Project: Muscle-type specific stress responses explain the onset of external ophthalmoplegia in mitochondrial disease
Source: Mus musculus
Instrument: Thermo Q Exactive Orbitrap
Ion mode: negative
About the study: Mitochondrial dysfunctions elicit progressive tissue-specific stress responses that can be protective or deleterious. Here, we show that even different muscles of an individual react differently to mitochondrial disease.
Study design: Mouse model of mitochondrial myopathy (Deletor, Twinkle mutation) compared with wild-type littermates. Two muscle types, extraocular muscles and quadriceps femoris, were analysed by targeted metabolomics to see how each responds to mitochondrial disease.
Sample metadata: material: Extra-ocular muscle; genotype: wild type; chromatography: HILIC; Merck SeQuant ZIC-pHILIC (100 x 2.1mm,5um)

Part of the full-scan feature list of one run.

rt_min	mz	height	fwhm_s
4.17	60.994	1.1e7	6
4.17	264.137	6.2e6	6
4.17	171.066	5.7e6	6
4.17	178.051	5.3e6	6
4.19	121.030	1.6e8	5
4.19	121.041	8.2e7	6
4.19	129.056	1.4e7	5
4.19	186.114	1.1e7	6
4.19	117.056	5.6e6	6
4.21	60.993	4.7e8	7
4.21	60.009	2.0e7	9
4.28	67.030	5.3e6	8
4.30	61.996	7.3e6	12
4.36	60.993	5.5e8	10
4.40	60.993	5.7e8	5
4.40	60.009	2.6e7	10
4.44	60.993	5.3e8	5
4.57	60.009	2.7e7	8
4.63	60.993	6.2e8	15
4.69	87.009	8.3e6	16
4.73	61.997	6.7e6	5
4.75	60.994	1.2e7	5
4.81	218.103	1.2e7	26
4.81	61.997	7.5e6	5
4.89	60.993	5.9e8	15
4.95	60.993	5.9e8	4
5.00	60.993	5.4e8	5
5.04	60.993	5.7e8	8
5.10	60.993	5.6e8	5
5.14	60.993	6.2e8	19
5.16	60.009	2.4e7	14
5.16	62.997	5.4e6	11
5.30	89.025	3.5e7	5
5.30	134.047	8.0e6	7
5.34	61.996	8.4e6	15
5.36	62.997	5.6e6	15
5.38	89.025	6.3e7	7
5.38	134.047	1.1e7	5
5.43	134.047	1.0e7	11
5.55	60.993	5.7e8	7
5.63	89.025	1.8e8	15
5.65	60.993	5.6e8	12
5.69	89.025	2.6e8	9
5.75	60.993	5.3e8	8
5.82	60.993	5.2e8	5
5.82	61.997	6.8e6	5
5.84	89.025	4.8e8	11
5.88	60.993	5.2e8	11
5.96	89.025	6.6e8	11
6.00	60.993	4.6e8	7
6.02	89.047	5.3e6	11
6.06	89.025	6.0e8	5
6.06	60.993	4.2e8	5
6.19	89.025	8.5e8	16
6.19	60.993	4.6e8	12
6.19	90.028	2.9e7	15
6.21	187.042	1.1e7	34
6.27	60.993	4.2e8	3
6.27	90.028	2.4e7	7
6.27	89.047	5.3e6	8
6.29	60.009	1.6e7	14
6.31	164.072	1.6e7	6
6.33	135.066	2.9e7	3
6.33	61.988	1.5e7	7
6.37	60.993	5.2e8	8
6.37	60.009	1.9e7	10
6.39	61.988	2.8e7	8
6.39	91.040	7.1e6	6
6.39	111.020	6.2e6	5
6.39	306.058	5.8e6	15
6.43	60.009	1.8e7	8
6.43	111.020	5.9e6	12
6.45	60.993	5.0e8	6
6.45	59.014	8.8e6	10
6.47	135.066	7.5e7	19
6.49	60.993	4.8e8	6
6.50	89.025	1.1e8	8
6.52	60.009	2.0e7	6
6.52	91.040	1.7e7	15
6.54	60.993	5.4e8	11
6.54	59.014	1.7e7	8
6.56	89.025	8.1e7	8
6.56	60.009	1.8e7	4
6.62	59.014	1.5e7	9
6.66	60.993	4.9e8	5
6.66	60.009	1.8e7	7
6.68	89.025	5.1e7	7
6.72	60.993	5.2e8	6
6.72	237.091	1.7e7	21
6.72	91.040	7.0e6	7
6.74	89.025	4.1e7	6
6.74	60.009	2.1e7	6
6.76	60.993	5.6e8	5
6.76	128.035	1.1e7	7
6.80	59.014	5.8e6	13
6.82	135.031	4.3e7	16
6.83	60.009	2.0e7	13
6.85	61.996	7.0e6	8
6.89	60.993	5.3e8	6
6.93	60.993	5.4e8	5
6.93	128.035	3.4e7	10
6.99	60.993	5.6e8	10
6.99	128.035	3.3e7	5
7.13	191.020	1.1e7	86
7.15	60.993	5.7e8	20
7.15	60.009	2.1e7	17
7.18	130.087	1.3e7	7
7.32	130.087	2.2e7	12
7.34	61.996	7.2e6	10
7.38	124.991	1.0e7	7
7.40	60.993	5.6e8	5
7.44	60.993	5.1e8	6
7.49	60.991	7.3e6	6
7.51	124.991	1.4e7	14
7.53	60.993	5.2e8	6
7.55	60.993	5.6e8	9
7.65	60.009	2.1e7	9
7.65	89.025	1.5e7	9
7.69	60.993	5.8e8	8
7.78	135.031	1.2e7	7
7.80	60.009	1.9e7	10
7.86	89.025	1.4e7	10
7.86	130.087	1.2e7	10
7.90	61.997	7.4e6	6
7.92	60.994	1.1e7	5
7.94	60.009	2.1e7	7
7.96	267.073	8.5e7	23
7.96	135.031	2.2e7	10
7.98	535.154	1.1e7	15
8.06	60.993	5.6e8	14
8.09	60.993	5.7e8	5
8.13	60.993	5.5e8	5
8.23	60.993	5.6e8	6
8.27	60.993	5.4e8	5
8.29	199.038	6.1e6	33
8.31	60.993	5.6e8	7
8.35	60.993	5.3e8	5
8.37	89.025	1.3e7	6
8.40	60.009	2.4e7	36
8.44	60.993	6.0e8	5
8.46	151.026	2.0e7	6
8.46	89.025	1.4e7	6
8.46	203.083	6.6e6	15
8.56	151.026	2.8e7	12
8.64	89.025	1.3e7	11
8.66	60.009	2.5e7	9
8.76	60.993	6.3e8	9
8.76	60.009	2.2e7	7
8.79	89.025	1.4e7	13
8.81	60.993	6.1e8	4
8.85	60.993	6.4e8	5
8.93	60.993	6.1e8	5
8.93	116.072	5.3e6	6
8.97	60.993	6.7e8	6
9.01	116.072	9.3e6	12
9.03	60.993	6.5e8	5
9.03	60.009	2.4e7	5
9.09	89.025	1.4e7	5
9.09	61.996	9.1e6	23
9.11	62.997	6.4e6	18
9.11	61.005	5.6e6	7
9.15	60.009	2.6e7	19
9.15	89.025	1.4e7	6
9.18	60.993	6.6e8	8
9.18	60.009	2.4e7	8
9.24	61.006	5.5e6	8
9.26	60.980	5.8e6	13
9.32	60.993	6.5e8	13
9.34	89.025	1.4e7	13
9.36	62.997	5.6e6	9
9.40	216.099	1.3e7	14
9.42	60.993	6.2e8	3
9.44	60.009	2.5e7	5
9.44	61.997	8.6e6	5
9.44	96.970	8.2e6	7
9.46	60.993	6.6e8	5
9.46	89.025	1.4e7	13
9.50	60.993	6.0e8	5
9.57	60.993	5.7e8	14
9.61	98.967	5.9e6	10
9.63	61.997	6.1e6	5
9.67	180.067	7.6e6	17
9.71	96.970	1.8e7	16
9.71	89.025	1.6e7	8
9.75	98.967	6.7e6	8
9.77	60.993	4.8e8	17
9.77	60.009	1.8e7	15
9.81	60.009	1.7e7	5
9.83	196.075	6.1e6	14
9.84	61.997	5.6e6	5
9.86	96.970	2.2e7	9
9.90	215.033	1.1e7	19
9.90	60.994	7.5e6	8
9.94	96.970	2.3e7	5
9.94	135.030	6.8e6	15
9.98	60.993	3.8e8	5
10.00	60.993	4.0e8	3
10.02	96.970	2.4e7	5
10.02	61.996	5.3e6	12
10.04	60.993	3.8e8	5
10.04	378.152	6.6e6	12
10.08	60.993	4.0e8	6
10.10	245.043	6.7e6	10
10.14	135.030	1.1e7	3
10.15	89.025	2.0e7	23
10.15	165.034	9.7e6	14
10.17	60.993	3.6e8	9
10.17	96.970	2.8e7	9
10.17	167.021	2.7e7	6
10.19	89.025	2.2e7	7
10.21	60.993	3.5e8	12
10.23	135.030	1.5e7	9
10.25	167.021	3.8e7	5
10.25	98.967	1.0e7	33
10.31	89.025	2.2e7	9
10.39	98.967	1.2e7	8
10.39	157.037	6.0e6	14
10.41	217.048	1.2e7	16
10.43	96.970	3.2e7	5
10.47	60.993	3.1e8	9
10.47	60.009	1.1e7	9
10.49	239.115	1.3e7	11
10.51	60.993	3.1e8	11
10.56	96.970	3.9e7	14
10.56	89.025	2.8e7	12
10.56	98.967	1.3e7	12
10.58	60.993	2.7e8	6
10.58	60.009	1.0e7	11
10.60	197.808	3.6e7	5
10.60	195.811	2.8e7	5
10.60	160.842	1.8e7	5
10.60	162.839	1.7e7	5
10.66	60.993	2.6e8	5
10.68	96.970	4.0e7	3
10.68	118.051	1.6e7	8
10.68	165.040	7.9e6	9
10.70	60.993	2.9e8	12
10.72	215.033	4.1e7	10
10.72	89.025	3.2e7	14
10.74	96.970	4.2e7	10
10.74	292.072	7.3e6	9
10.76	60.993	3.3e8	8
10.76	197.808	7.3e7	5
10.76	195.811	5.7e7	5
10.76	199.805	3.4e7	7
10.76	162.839	2.8e7	5
10.78	60.993	4.5e8	6
10.78	346.056	5.2e6	9
10.80	60.009	1.4e7	7
10.80	195.051	8.2e6	7
10.80	126.003	5.8e6	3
10.82	124.007	1.5e8	5
10.86	89.025	3.4e7	26
10.88	149.987	1.4e7	5
10.88	130.062	8.3e6	5
10.89	60.993	6.6e8	5
10.91	249.022	1.0e8	10
10.91	125.011	1.6e7	12
10.91	499.051	1.4e7	8
10.93	124.007	5.5e8	8
10.93	167.997	1.2e7	10
10.93	125.007	5.4e6	13
10.95	505.106	9.3e6	8
10.97	88.041	4.2e7	3
10.97	61.005	5.6e6	5
11.01	306.077	1.5e7	14
11.03	511.161	6.6e6	8
11.05	130.062	5.8e7	12
11.05	62.997	6.7e6	22
11.05	386.147	6.3e6	9
11.05	61.005	5.8e6	7
11.07	61.996	9.6e6	19
11.07	60.980	6.6e6	29
11.09	88.041	6.1e7	7
11.11	60.009	2.5e7	5
11.11	286.060	9.0e6	12
11.13	60.993	7.6e8	5
11.13	145.062	6.5e7	12
11.18	60.993	7.7e8	3
11.18	60.009	2.7e7	5
11.22	60.993	7.4e8	6
11.22	146.046	7.3e7	10
11.26	60.993	7.8e8	8
11.26	130.062	1.0e7	9
11.30	174.041	1.3e8	13
11.32	96.970	7.2e6	27
11.36	60.993	8.0e8	7
11.36	89.025	2.7e7	7
11.38	61.996	1.1e7	12
11.38	132.030	1.1e7	5
11.40	225.099	1.1e7	10
11.40	214.049	8.9e6	10
11.40	60.980	6.7e6	6
11.44	60.993	7.7e8	5
11.45	80.975	2.3e7	5
11.47	132.030	4.6e7	6
11.51	60.993	8.0e8	14
11.51	89.025	2.5e7	6
11.53	171.006	5.7e6	12
11.55	80.975	5.4e7	10
11.57	162.957	1.2e7	9
11.61	229.012	1.2e7	14
11.61	61.005	6.4e6	9
11.65	117.020	7.1e6	5
11.71	60.993	8.0e8	10
11.71	60.009	2.1e7	7
11.71	147.030	1.9e7	6
11.75	117.020	1.4e7	11
11.75	61.006	6.7e6	8
11.76	60.009	2.3e7	5
11.76	168.991	7.1e6	12
11.78	60.980	6.9e6	13
11.80	62.997	7.4e6	12
11.84	60.980	5.9e6	4
11.86	60.981	6.2e6	5
11.90	60.993	7.9e8	6
11.94	341.109	1.2e7	16
11.94	695.090	7.0e6	9
11.94	61.005	6.4e6	9
11.96	347.040	1.0e8	13
11.96	173.016	1.7e7	11
11.98	60.993	8.2e8	9
12.06	61.997	1.1e7	5
12.08	60.993	8.1e8	5
12.08	103.004	6.1e6	11
12.10	60.993	8.0e8	5
12.12	61.996	1.1e7	15
12.15	62.997	7.8e6	34
12.17	60.993	8.2e8	8
12.19	96.970	7.8e6	5
12.21	134.018	6.4e6	5
12.21	259.022	5.5e6	19
12.23	61.997	1.0e7	5
12.23	61.005	6.8e6	8
12.25	60.991	8.0e6	13
12.27	96.970	3.2e7	5
12.27	89.025	2.1e7	9
12.31	133.014	2.5e8	13
12.35	115.004	1.9e7	13
12.37	60.993	8.3e8	12
12.37	60.009	2.7e7	20
12.39	176.936	7.8e6	20
12.41	96.970	5.9e7	7
12.43	194.947	2.1e7	21
12.43	61.005	6.2e6	5
12.43	78.959	5.8e6	19
12.45	61.996	1.1e7	7
12.47	96.970	5.7e7	17
12.49	60.993	8.4e8	11
12.55	89.025	2.1e7	12
12.55	61.005	5.7e6	6
12.61	60.993	8.1e8	5
12.63	179.056	1.8e7	13
12.65	60.993	8.3e8	5
12.67	60.009	2.8e7	15
12.71	60.993	8.1e8	6
12.71	260.033	6.1e6	11
12.73	60.993	8.1e8	5
12.73	303.083	1.2e7	11
12.73	259.022	8.3e6	11
12.83	60.993	8.6e8	8
12.83	89.025	2.1e7	19
12.84	60.009	2.5e7	13
12.86	61.005	7.1e6	7
12.90	60.980	7.4e6	21
13.00	60.993	8.8e8	7
13.00	60.009	2.7e7	21
13.02	89.025	2.2e7	5
13.04	60.993	8.7e8	4
13.08	89.025	2.1e7	7
13.10	60.993	8.7e8	6
13.12	60.993	8.8e8	19
13.16	62.997	7.9e6	11
13.18	60.993	8.8e8	6
13.26	61.006	7.2e6	11
13.28	62.997	8.0e6	11
13.32	96.970	7.4e6	55
13.36	60.993	8.8e8	5
13.36	61.996	1.2e7	5
13.42	60.993	8.3e8	8
13.46	60.993	8.6e8	5
13.46	96.961	6.7e6	7
13.48	60.009	2.6e7	8
13.48	173.009	8.8e6	11
13.52	89.025	2.0e7	10
13.52	191.020	9.1e6	35
13.54	60.993	8.6e8	4
13.60	60.993	9.0e8	12
13.60	62.997	7.9e6	24
13.64	61.005	7.6e6	8
13.66	60.009	2.8e7	14
13.68	89.025	1.8e7	10
13.70	60.993	8.7e8	5
13.76	60.993	8.8e8	8
13.86	61.006	7.6e6	6
13.88	89.025	1.9e7	17
13.88	60.981	6.8e6	7
13.90	60.009	2.6e7	10
13.90	62.997	7.8e6	6
13.91	60.993	8.9e8	7
